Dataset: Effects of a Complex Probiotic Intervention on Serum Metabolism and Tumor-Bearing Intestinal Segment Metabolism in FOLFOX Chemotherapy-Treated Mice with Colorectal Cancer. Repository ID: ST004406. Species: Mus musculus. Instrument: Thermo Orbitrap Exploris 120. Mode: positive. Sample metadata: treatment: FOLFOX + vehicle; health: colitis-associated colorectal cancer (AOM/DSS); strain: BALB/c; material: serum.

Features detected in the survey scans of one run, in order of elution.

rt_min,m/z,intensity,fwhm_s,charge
0.09,74.099,1.3e5,12,-
0.21,247.087,4.4e5,3,-
0.21,74.099,1.5e5,6,-
0.23,285.076,3.5e6,2,-
0.23,210.058,9.4e5,4,-
0.23,335.022,7.7e5,5,-
0.26,918.755,3.7e6,3,1
0.26,970.783,3.1e6,3,1
0.26,992.770,2.9e6,3,1
0.26,758.222,1.9e6,2,1
0.26,942.755,1.8e6,3,1
0.26,966.755,1.1e6,3,-
0.27,687.573,3.7e6,3,-
0.27,654.332,3.6e6,3,-
0.27,672.343,3.5e6,3,1
0.27,722.610,3.3e6,3,-
0.27,690.620,3.3e6,2,-
0.27,656.525,3.3e6,3,-
0.27,768.578,2.8e6,3,-
0.27,752.583,2.7e6,3,-
0.27,770.593,2.7e6,3,-
0.27,719.561,2.5e6,3,1
0.27,339.289,2.4e6,3,-
0.27,337.274,2.4e6,3,-
0.27,313.274,2.4e6,3,-
0.27,293.211,1.9e6,3,-
0.27,335.222,1.7e6,2,-
0.27,1012.773,1.6e6,3,-
0.27,604.461,1.5e6,3,-
0.27,295.227,1.3e6,3,-
0.27,700.374,1.0e6,3,-
0.27,784.573,1.0e6,3,-
0.27,277.216,9.6e5,3,-
0.27,618.477,8.1e5,3,-
0.28,319.301,3.1e6,3,-
0.28,397.381,1.6e6,3,-
0.28,846.754,1.1e6,3,-
0.28,614.482,7.3e5,4,-
0.31,820.625,3.7e6,2,1
0.31,748.528,3.5e6,5,1
0.31,87.288,3.5e6,3,-
0.31,184.073,3.4e6,3,-
0.31,742.574,2.4e6,3,1
0.31,89.843,1.9e6,3,-
0.31,86.951,1.8e6,2,-
0.31,854.568,1.8e6,2,-
0.31,92.510,1.5e6,2,-
0.31,860.613,1.4e6,3,-
0.31,823.641,1.3e6,3,-
0.31,848.614,1.2e6,3,-
0.31,764.523,1.1e6,5,-
0.31,862.630,1.0e6,3,-
0.31,189.645,1.0e6,3,-
0.31,774.545,8.4e5,2,-
0.31,740.521,7.2e5,5,-
0.31,828.608,6.4e5,3,-
0.32,752.559,3.5e6,4,1
0.32,744.553,3.3e6,3,1
0.32,776.559,3.3e6,3,1
0.32,824.615,3.1e6,3,1
0.32,778.573,2.9e6,3,1
0.32,844.526,2.7e6,3,1
0.32,746.568,2.6e6,3,1
0.32,87.624,2.4e6,3,-
0.32,724.526,2.3e6,3,1
0.32,750.540,2.0e6,3,1
0.32,856.582,2.0e6,3,1
0.32,770.563,2.0e6,3,-
0.32,824.656,1.9e6,3,-
0.32,848.656,1.9e6,3,1
0.32,820.526,1.8e6,3,1
0.32,81.619,1.6e6,3,-
0.32,720.590,1.5e6,3,1
0.32,87.736,1.5e6,3,-
0.32,846.637,1.4e6,3,-
0.32,768.551,1.4e6,4,1
0.32,84.733,1.4e6,3,-
0.32,822.637,1.3e6,3,-
0.32,718.574,1.2e6,3,-
0.32,81.731,7.0e5,3,-
0.32,86.728,5.9e5,3,-
0.33,535.035,1.9e6,3,-
0.33,848.558,1.7e6,3,1
0.33,754.572,1.4e6,3,-
0.33,803.601,1.4e6,5,1
0.33,787.677,1.2e6,4,-
0.33,872.558,1.1e6,3,-
0.33,728.557,8.5e5,3,-
0.33,262.237,7.4e5,2,-
0.33,78.399,4.7e5,3,-
0.34,78.175,2.4e6,2,-
0.34,799.670,2.2e6,3,-
0.34,757.623,1.8e6,3,-
0.34,689.559,1.7e6,3,1
0.34,244.169,1.4e6,5,-
0.34,833.652,1.3e6,3,-
0.34,783.637,1.3e6,2,-
0.34,725.561,1.2e6,3,1
0.34,288.290,1.1e6,5,-
0.34,78.287,9.5e5,3,-
0.34,741.530,8.0e5,2,-
0.34,875.789,5.6e5,3,1
0.34,81.290,4.4e5,3,-
0.34,140.118,4.2e5,3,-
0.34,186.149,3.7e5,3,-
0.35,900.800,1.1e6,3,1
0.35,851.250,3.3e5,4,-
0.37,295.211,1.2e6,6,-
0.37,193.143,9.9e5,4,-
0.37,172.133,8.9e5,4,-
0.37,275.125,3.2e5,3,-
0.37,850.252,2.5e5,4,-
0.37,87.055,2.2e5,7,-
0.38,216.196,4.8e5,5,-
0.38,703.214,3.6e5,4,1
0.38,117.091,3.5e5,4,-
0.38,437.374,3.3e5,3,-
0.38,215.125,3.3e5,3,-
0.38,452.373,3.3e5,3,-
0.38,581.239,2.9e5,3,-
0.38,554.175,2.9e5,4,-
0.38,438.378,2.2e5,4,-
0.39,281.196,2.8e6,3,-
0.39,137.071,2.0e6,3,-
0.39,381.311,1.5e6,3,-
0.39,166.050,1.4e6,3,-
0.39,347.222,1.2e6,5,-
0.39,419.243,1.2e6,3,-
0.39,316.145,1.0e6,3,-
0.39,114.066,8.3e5,7,-
0.39,298.223,8.2e5,3,-
0.39,147.055,7.3e5,4,-
0.39,344.153,6.6e5,5,-
0.39,159.092,6.3e5,5,-
0.39,269.128,5.8e5,3,-
0.39,314.129,4.7e5,5,-
0.39,570.457,4.0e5,12,-
0.39,430.377,4.0e5,11,-
0.39,132.102,3.8e5,13,-
0.39,293.129,3.7e5,4,-
0.39,526.431,3.6e5,13,-
0.39,161.117,3.3e5,5,-
0.39,540.447,3.3e5,13,-
0.39,349.201,3.3e5,3,-
0.39,106.065,2.7e5,3,-
0.39,313.145,2.7e5,3,-
0.39,482.405,2.5e5,3,-
0.40,179.128,2.6e6,3,-
0.40,345.243,2.2e6,3,-
0.40,245.136,1.9e6,5,-
0.40,117.102,1.7e6,3,-
0.40,88.076,1.7e6,12,-
0.40,321.243,1.6e6,4,-
0.40,146.060,1.5e6,3,-
0.40,157.076,1.2e6,5,-
0.40,114.091,1.1e6,3,-
0.40,103.075,1.0e6,3,-
0.40,148.039,8.8e5,3,-
0.40,433.331,7.4e5,3,-
0.40,261.110,5.5e5,3,-
0.40,199.108,5.5e5,4,-
0.40,90.091,5.5e5,13,-
0.40,187.087,5.1e5,4,-
0.40,268.212,4.9e5,3,-
0.40,132.044,4.2e5,4,-
0.40,614.484,4.1e5,5,-
0.40,147.102,3.5e5,3,-
0.40,104.071,2.1e5,5,-
0.40,496.420,2.1e5,3,-
0.41,189.149,3.7e6,2,-
0.41,174.079,3.7e6,3,-
0.41,756.561,3.1e6,3,-
0.41,341.209,3.0e6,2,-
0.41,327.232,3.0e6,3,1
0.41,187.144,2.7e6,2,-
0.41,215.118,2.4e6,2,-
0.41,172.063,1.9e6,3,-
0.41,364.285,1.8e6,2,-
0.41,317.211,1.7e6,5,-
0.41,220.108,1.5e6,4,-
0.41,315.160,1.4e6,2,-
0.41,284.207,1.3e6,4,-
0.41,172.087,1.2e6,9,-
0.41,739.534,1.1e6,4,-
0.41,212.164,1.1e6,2,-
0.41,768.552,1.0e6,9,-
0.41,329.248,6.6e5,3,-
0.41,584.473,3.0e5,11,-
0.42,221.092,3.4e6,4,-
0.42,288.197,3.2e6,2,-
0.42,174.149,2.8e6,2,-
0.42,231.120,2.0e6,4,-
0.42,165.112,2.0e6,3,-
0.42,219.076,1.7e6,3,-
0.42,295.227,1.4e6,3,-
0.42,277.216,1.4e6,2,-
0.42,627.535,1.3e6,2,-
0.42,99.092,9.0e5,14,-
0.42,254.196,8.1e5,3,-
0.42,90.055,4.5e5,9,-
